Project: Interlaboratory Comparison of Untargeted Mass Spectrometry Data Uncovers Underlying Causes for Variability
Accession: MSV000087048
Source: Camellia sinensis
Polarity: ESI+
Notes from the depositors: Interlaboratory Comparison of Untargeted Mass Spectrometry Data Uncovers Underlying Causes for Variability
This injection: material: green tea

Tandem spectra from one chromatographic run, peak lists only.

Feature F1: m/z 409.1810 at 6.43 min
(59.050, 32); (123.080, 31); (145.104, 31); (168.060, 31); (173.138, 36); (179.105, 34); (189.094, 35); (199.146, 47); (201.102, 34); (203.179, 47); (215.967, 31); (227.057, 34); (229.111, 59); (259.204, 37); (271.144, 34); (275.096, 34); (277.173, 35); (277.215, 100); (296.068, 37); (316.182, 57); (318.281, 47); (349.254, 37); (351.254, 31); (353.699, 54); (361.658, 38); (361.684, 31); (365.228, 33); (368.117, 32); (371.179, 35); (391.206, 57)

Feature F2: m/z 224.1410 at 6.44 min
(58.065, 2); (60.080, 1); (61.944, 2); (79.056, 7); (81.070, 2); (91.057, 5); (93.070, 30); (99.971, 3); (100.111, 6); (101.951, 12); (102.927, 1); (119.047, 3); (120.051, 1); (121.065, 32); (122.070, 3); (137.965, 1); (138.970, 2); (141.936, 3); (142.977, 2); (143.118, 3); (165.055, 100); (166.060, 9); (167.061, 1); (182.956, 2); (186.186, 1); (198.179, 2)

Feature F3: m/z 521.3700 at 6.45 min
(81.068, 6); (97.100, 5); (105.069, 6); (109.101, 5); (119.084, 7); (125.096, 16); (147.119, 17); (159.119, 9); (161.133, 13); (171.103, 62); (175.145, 6); (183.119, 5); (185.131, 5); (187.146, 10); (227.126, 33); (228.132, 8); (229.142, 10); (231.208, 10); (241.195, 33); (242.198, 6); (245.138, 100); (246.135, 5); (246.147, 7); (248.095, 5); (259.206, 79); (260.212, 24); (275.200, 6); (277.217, 7); (315.234, 12); (333.243, 58); (334.245, 18); (447.301, 5); (485.314, 5); (503.335, 50); (504.348, 18); (505.347, 6)

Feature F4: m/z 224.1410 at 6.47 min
(58.065, 2); (60.081, 3); (77.040, 1); (79.055, 8); (91.055, 3); (93.070, 31); (94.073, 4); (99.971, 2); (100.114, 4); (101.951, 15); (119.048, 3); (120.055, 1); (121.066, 33); (122.067, 3); (137.964, 2); (138.974, 2); (141.934, 2); (142.979, 2); (145.103, 2); (165.055, 100); (166.058, 10); (167.066, 1); (182.957, 2)

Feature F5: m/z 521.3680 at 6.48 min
(97.104, 6); (107.086, 8); (121.104, 6); (125.096, 22); (133.102, 11); (145.103, 5); (147.117, 12); (159.115, 5); (161.137, 14); (171.102, 63); (172.107, 7); (173.129, 5); (175.148, 9); (185.136, 4); (227.126, 36); (227.139, 6); (231.212, 9); (241.196, 33); (242.199, 10); (245.140, 99); (246.143, 14); (259.205, 100); (260.209, 15); (275.201, 4); (277.216, 16); (315.232, 7); (333.241, 78); (334.243, 16); (351.254, 6); (352.258, 4); (429.301, 7); (481.171, 7); (485.318, 6); (503.336, 53); (504.340, 11); (505.345, 5)

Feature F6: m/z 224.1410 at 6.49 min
(58.066, 5); (60.083, 2); (79.055, 8); (91.056, 4); (93.071, 45); (93.972, 1); (94.075, 3); (99.970, 4); (100.114, 5); (101.951, 12); (102.925, 1); (119.050, 6); (121.065, 33); (122.069, 3); (138.972, 2); (141.934, 4); (143.959, 2); (165.055, 100); (166.059, 7); (182.964, 2)

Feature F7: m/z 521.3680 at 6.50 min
(95.085, 4); (97.104, 5); (125.098, 12); (133.101, 8); (135.120, 5); (145.101, 4); (147.119, 10); (149.134, 5); (150.137, 4); (153.089, 5); (159.117, 6); (161.133, 17); (171.102, 53); (172.106, 4); (173.136, 6); (185.135, 4); (213.162, 4); (227.128, 38); (228.134, 4); (231.210, 6); (241.195, 31); (242.199, 9); (245.140, 100); (246.142, 10); (247.140, 3); (259.206, 87); (260.208, 16); (277.219, 5); (315.232, 4); (333.244, 65); (334.246, 15); (351.254, 6); (429.302, 5); (485.323, 7); (503.334, 33); (504.331, 3)

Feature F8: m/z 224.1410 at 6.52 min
(58.065, 3); (60.079, 3); (79.055, 7); (91.054, 4); (93.070, 34); (94.074, 3); (99.968, 2); (100.113, 5); (101.951, 11); (119.048, 5); (121.064, 29); (122.067, 3); (137.971, 2); (141.937, 1); (142.978, 3); (143.954, 1); (150.932, 1); (165.056, 100); (166.061, 8); (166.145, 1); (167.056, 2); (182.969, 1); (208.174, 2)

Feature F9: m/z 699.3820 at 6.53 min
(131.053, 17); (184.076, 16); (521.341, 28); (659.138, 17); (673.148, 100); (674.148, 17)

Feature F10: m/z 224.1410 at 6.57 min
(58.064, 2); (60.081, 2); (77.039, 2); (79.055, 9); (91.054, 4); (93.070, 36); (94.073, 2); (98.962, 1); (99.967, 3); (100.111, 5); (101.950, 11); (101.965, 1); (119.049, 5); (121.066, 28); (122.068, 3); (137.966, 3); (138.970, 2); (141.938, 2); (143.116, 2); (165.055, 100); (166.058, 10); (182.964, 2); (191.070, 1)

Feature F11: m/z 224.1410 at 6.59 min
(58.065, 2); (60.079, 3); (60.084, 2); (77.022, 1); (79.055, 5); (81.070, 1); (91.054, 2); (93.070, 31); (94.074, 3); (99.968, 2); (100.113, 5); (101.951, 9); (103.053, 1); (119.049, 6); (120.056, 1); (121.066, 23); (122.068, 4); (133.106, 1); (137.961, 2); (138.971, 2); (141.938, 1); (142.976, 1); (143.119, 2); (165.055, 100); (166.057, 9); (166.139, 1); (182.970, 1); (183.961, 1); (209.209, 1)

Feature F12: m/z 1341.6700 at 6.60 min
(263.106, 6); (265.110, 5); (387.301, 5); (407.305, 5); (419.312, 4); (419.337, 7); (420.333, 5); (425.347, 7); (437.338, 10); (511.368, 10); (529.370, 10); (567.377, 16); (585.385, 9); (639.171, 100); (640.178, 14); (641.122, 11); (670.241, 5); (725.394, 5); (725.438, 43); (726.437, 16); (741.418, 8); (742.423, 4)

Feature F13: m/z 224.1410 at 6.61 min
(58.064, 5); (60.081, 3); (62.043, 1); (77.040, 1); (79.055, 8); (83.084, 3); (93.071, 30); (94.074, 2); (95.084, 1); (100.112, 4); (101.950, 11); (119.050, 5); (121.065, 28); (122.068, 5); (137.964, 2); (138.970, 2); (141.936, 3); (142.974, 2); (143.117, 1); (157.101, 2); (165.056, 100); (166.059, 9); (182.964, 2); (183.089, 2); (207.143, 1)

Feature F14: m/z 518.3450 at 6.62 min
(86.097, 3); (104.108, 67); (105.112, 5); (135.113, 1); (171.108, 1); (184.074, 100); (185.061, 1); (185.078, 8); (258.109, 2); (335.259, 2); (363.149, 1); (441.253, 2); (481.170, 2); (500.312, 25); (500.347, 1); (501.319, 7); (502.312, 1)

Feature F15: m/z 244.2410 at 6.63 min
(57.072, 4); (62.060, 93); (63.060, 3); (64.064, 4); (67.051, 3); (69.071, 2); (71.086, 6); (81.070, 7); (83.085, 11); (85.070, 2); (85.102, 9); (95.086, 18); (96.089, 2); (97.103, 4); (109.102, 14); (111.110, 2); (123.117, 6); (124.090, 12); (125.090, 2); (129.055, 2); (134.066, 2); (161.979, 3); (164.925, 4); (177.094, 2); (183.175, 20); (183.916, 3); (184.176, 4); (217.107, 3); (226.217, 31); (227.200, 100); (227.226, 3); (228.204, 26); (229.204, 2)

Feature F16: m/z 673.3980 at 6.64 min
(177.083, 2); (184.073, 2); (207.099, 32); (208.097, 3); (253.141, 2); (283.151, 100); (284.157, 15); (285.153, 1); (329.188, 3); (359.203, 35); (360.204, 6); (361.197, 1); (511.111, 1); (635.117, 1); (657.437, 2)

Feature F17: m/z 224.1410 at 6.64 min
(58.065, 2); (60.081, 4); (79.054, 8); (91.054, 2); (91.062, 1); (93.070, 29); (94.070, 2); (94.076, 2); (96.932, 1); (99.969, 1); (100.112, 3); (101.951, 9); (102.924, 1); (119.046, 3); (121.064, 27); (122.070, 2); (132.005, 1); (137.965, 2); (138.973, 2); (142.978, 2); (144.116, 1); (165.055, 100); (165.083, 2); (166.060, 11); (171.106, 1); (182.959, 2); (209.168, 1)

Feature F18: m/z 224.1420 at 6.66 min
(58.065, 3); (60.081, 3); (78.997, 1); (79.055, 7); (79.062, 1); (89.988, 1); (91.055, 2); (93.071, 32); (97.964, 2); (100.115, 3); (101.951, 10); (102.924, 1); (109.102, 1); (119.048, 4); (121.066, 34); (122.070, 2); (137.966, 3); (138.969, 2); (141.936, 2); (143.116, 1); (143.956, 2); (165.056, 100); (166.058, 10); (166.080, 2); (182.962, 3)

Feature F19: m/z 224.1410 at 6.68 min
(58.065, 2); (60.081, 3); (79.055, 4); (80.056, 1); (93.070, 27); (99.971, 2); (100.111, 3); (100.974, 1); (101.951, 9); (107.087, 2); (119.049, 4); (119.059, 1); (120.050, 1); (121.065, 25); (122.070, 1); (123.072, 2); (137.964, 4); (138.972, 1); (141.937, 1); (142.975, 2); (143.119, 2); (144.920, 1); (165.055, 100); (166.056, 7); (167.060, 1); (182.961, 1); (207.164, 1)

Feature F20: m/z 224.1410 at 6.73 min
(58.065, 3); (59.063, 1); (60.082, 3); (79.054, 6); (86.949, 1); (91.056, 1); (93.070, 23); (94.073, 2); (95.088, 1); (99.969, 2); (100.110, 6); (101.950, 9); (102.928, 1); (103.055, 1); (119.049, 3); (121.065, 35); (122.071, 2); (137.964, 3); (138.972, 1); (141.933, 2); (142.939, 1); (165.055, 100); (165.078, 1); (166.059, 11); (167.060, 1); (182.964, 2); (184.093, 1)

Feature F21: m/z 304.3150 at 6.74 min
(91.055, 52); (95.051, 4); (139.039, 18); (212.239, 100); (213.241, 11)

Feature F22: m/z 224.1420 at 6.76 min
(58.064, 2); (60.083, 1); (77.038, 2); (79.056, 7); (91.055, 4); (93.070, 27); (94.075, 3); (97.971, 2); (99.971, 1); (101.950, 8); (102.926, 2); (103.055, 1); (105.071, 1); (109.104, 2); (119.051, 4); (121.066, 26); (122.068, 3); (137.963, 2); (142.995, 1); (165.055, 100); (166.058, 9); (182.962, 4)

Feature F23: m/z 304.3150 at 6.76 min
(58.065, 4); (91.054, 51); (92.059, 11); (109.059, 13); (131.089, 5); (139.041, 14); (159.112, 5); (175.108, 5); (183.111, 6); (212.238, 100); (213.241, 34); (273.188, 8)

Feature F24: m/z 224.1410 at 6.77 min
(58.063, 2); (60.081, 2); (60.968, 1); (79.055, 9); (85.065, 1); (91.053, 3); (93.070, 31); (100.114, 2); (101.950, 10); (102.925, 2); (107.086, 2); (119.046, 2); (119.055, 2); (121.064, 27); (121.074, 6); (122.068, 1); (137.964, 1); (138.969, 1); (141.933, 3); (142.983, 2); (147.045, 2); (164.063, 1); (165.055, 100); (166.058, 7); (182.963, 1); (209.146, 1)

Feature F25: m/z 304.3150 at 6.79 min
(79.054, 6); (91.057, 55); (92.061, 5); (95.083, 5); (113.063, 5); (121.066, 5); (129.068, 8); (134.059, 6); (139.041, 25); (163.041, 7); (173.056, 5); (181.054, 12); (185.115, 6); (200.050, 5); (212.238, 100); (213.233, 5); (213.247, 8); (223.058, 5); (273.185, 17)

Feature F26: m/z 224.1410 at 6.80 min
(58.065, 4); (60.081, 3); (79.053, 8); (83.112, 1); (91.055, 6); (93.071, 40); (94.075, 2); (99.969, 3); (100.113, 4); (101.950, 11); (102.926, 1); (119.048, 5); (121.066, 31); (122.075, 2); (138.972, 3); (141.933, 2); (143.120, 1); (143.962, 1); (147.045, 2); (155.003, 1); (165.055, 100); (166.061, 11); (182.961, 2)

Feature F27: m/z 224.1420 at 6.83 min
(58.065, 4); (60.078, 1); (77.038, 2); (79.056, 9); (91.058, 2); (93.070, 40); (94.074, 3); (97.968, 2); (100.114, 6); (101.950, 11); (119.047, 3); (121.066, 31); (122.070, 3); (137.965, 2); (142.976, 1); (165.056, 100); (166.061, 8); (182.960, 3); (183.962, 1)

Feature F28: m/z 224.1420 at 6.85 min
(58.062, 2); (60.080, 4); (69.068, 2); (79.055, 4); (83.087, 1); (91.055, 2); (93.070, 33); (94.079, 1); (100.112, 4); (101.950, 10); (102.926, 1); (107.089, 1); (119.049, 4); (121.066, 31); (122.068, 2); (137.965, 4); (142.975, 1); (143.122, 1); (147.038, 2); (165.055, 100); (165.091, 2); (166.049, 1); (166.059, 6); (182.960, 2)

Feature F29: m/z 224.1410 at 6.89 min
(58.064, 3); (60.081, 2); (79.054, 7); (83.088, 2); (91.052, 2); (93.070, 37); (94.076, 2); (99.967, 2); (100.111, 4); (101.950, 12); (102.925, 2); (119.049, 2); (121.066, 31); (137.965, 3); (138.968, 3); (141.937, 2); (142.981, 1); (144.892, 1); (165.055, 100); (165.094, 1); (166.059, 11); (167.058, 1); (207.028, 2)

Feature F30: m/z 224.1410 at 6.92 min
(58.065, 3); (60.082, 1); (79.056, 8); (83.087, 1); (91.054, 1); (91.885, 2); (93.071, 35); (94.072, 2); (99.971, 1); (100.111, 4); (101.950, 11); (108.146, 1); (113.899, 1); (119.050, 4); (121.066, 30); (122.069, 2); (126.972, 1); (137.962, 2); (138.970, 2); (141.938, 1); (165.056, 100); (165.084, 1); (165.121, 1); (166.060, 11); (179.129, 2); (182.960, 3); (192.985, 1)

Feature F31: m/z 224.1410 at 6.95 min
(58.065, 5); (60.082, 2); (79.054, 7); (91.054, 4); (93.071, 29); (94.073, 2); (100.115, 4); (101.950, 10); (119.046, 3); (119.054, 3); (120.056, 1); (121.065, 26); (122.062, 2); (122.070, 3); (137.962, 2); (138.973, 4); (142.979, 3); (147.050, 1); (165.055, 100); (165.077, 2); (166.058, 11); (167.063, 2); (182.962, 3); (207.034, 11); (208.031, 7); (209.014, 1); (209.029, 2)

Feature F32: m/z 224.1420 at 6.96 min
(58.065, 4); (60.081, 2); (79.055, 8); (91.053, 3); (93.070, 29); (94.070, 2); (94.078, 1); (100.113, 5); (101.950, 9); (101.959, 2); (102.923, 2); (103.054, 2); (119.052, 4); (121.066, 33); (122.071, 3); (138.971, 2); (141.938, 2); (143.119, 2); (165.055, 100); (166.058, 10); (182.962, 3); (201.797, 2); (207.033, 11); (207.044, 2); (208.036, 4); (209.032, 3)

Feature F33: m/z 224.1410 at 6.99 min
(58.064, 1); (60.082, 2); (77.040, 2); (79.055, 8); (91.056, 2); (93.070, 24); (94.073, 3); (100.111, 3); (101.951, 8); (102.926, 2); (103.055, 1); (107.091, 1); (119.050, 4); (121.065, 29); (122.067, 3); (137.965, 1); (141.936, 2); (143.121, 2); (143.956, 2); (157.045, 1); (165.055, 100); (166.058, 10); (201.085, 1); (207.031, 3)

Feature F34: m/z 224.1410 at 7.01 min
(58.065, 4); (60.081, 1); (79.054, 5); (81.069, 1); (91.050, 1); (93.070, 30); (94.074, 3); (95.087, 1); (99.971, 3); (100.112, 7); (101.951, 8); (101.967, 2); (102.926, 1); (119.046, 2); (119.055, 2); (121.065, 28); (122.069, 4); (138.968, 2); (141.936, 2); (142.975, 1); (163.147, 1); (165.055, 100); (166.058, 15); (167.054, 1); (167.068, 2); (179.180, 1); (182.959, 2); (207.037, 2)

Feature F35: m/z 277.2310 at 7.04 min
(67.051, 14); (79.052, 5); (79.059, 6); (81.070, 17); (93.072, 9); (94.073, 15); (95.086, 13); (97.093, 5); (107.086, 20); (109.101, 8); (117.068, 5); (119.089, 5); (121.101, 21); (123.116, 5); (133.099, 8); (133.107, 4); (135.117, 23); (137.058, 4); (150.134, 5); (154.906, 26); (156.905, 12); (159.115, 6); (163.146, 6); (166.048, 4); (177.922, 17); (179.917, 14); (180.902, 4); (195.930, 100); (196.930, 8); (197.925, 59); (198.234, 6); (201.046, 35); (220.919, 10); (238.935, 5); (245.223, 10); (261.222, 7)

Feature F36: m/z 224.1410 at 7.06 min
(58.065, 4); (58.977, 1); (60.080, 2); (79.055, 9); (91.055, 3); (93.071, 30); (94.073, 4); (95.088, 2); (100.114, 7); (101.950, 12); (119.050, 5); (121.066, 31); (137.963, 3); (138.973, 3); (142.979, 2); (143.959, 1); (144.140, 12); (145.138, 1); (165.056, 100); (165.077, 2); (166.057, 7); (171.847, 2); (182.962, 2); (207.032, 2)

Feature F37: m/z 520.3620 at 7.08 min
(86.096, 3); (104.108, 67); (105.112, 4); (184.075, 100); (185.078, 5); (258.111, 3); (337.273, 2); (502.329, 27); (503.331, 8)

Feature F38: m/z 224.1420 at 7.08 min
(58.066, 5); (60.081, 4); (79.056, 8); (91.053, 4); (93.069, 28); (94.073, 5); (94.081, 2); (95.087, 2); (97.105, 1); (99.968, 2); (100.114, 5); (101.950, 8); (102.930, 1); (119.051, 4); (121.066, 33); (122.066, 2); (124.121, 1); (137.966, 4); (141.935, 2); (143.957, 2); (144.140, 2); (165.055, 100); (166.060, 8); (176.226, 2); (179.129, 1); (189.164, 1); (205.086, 3)

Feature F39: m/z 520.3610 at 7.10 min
(86.097, 1); (104.108, 63); (105.112, 5); (184.074, 100); (185.075, 9); (186.082, 1); (245.140, 1); (258.112, 2); (259.200, 2); (259.214, 1); (333.238, 2); (337.277, 2); (382.172, 1); (398.103, 2); (468.202, 1); (481.328, 9); (482.326, 3); (502.330, 27); (503.332, 13); (504.333, 1)

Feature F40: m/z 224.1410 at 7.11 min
(58.067, 2); (60.082, 3); (79.055, 7); (83.082, 2); (93.069, 26); (94.074, 2); (100.112, 2); (101.950, 9); (102.927, 2); (119.049, 4); (121.066, 35); (121.095, 2); (122.066, 5); (131.086, 4); (138.974, 3); (140.922, 4); (141.934, 2); (142.977, 3); (143.957, 2); (165.055, 100); (166.057, 15); (182.961, 2)
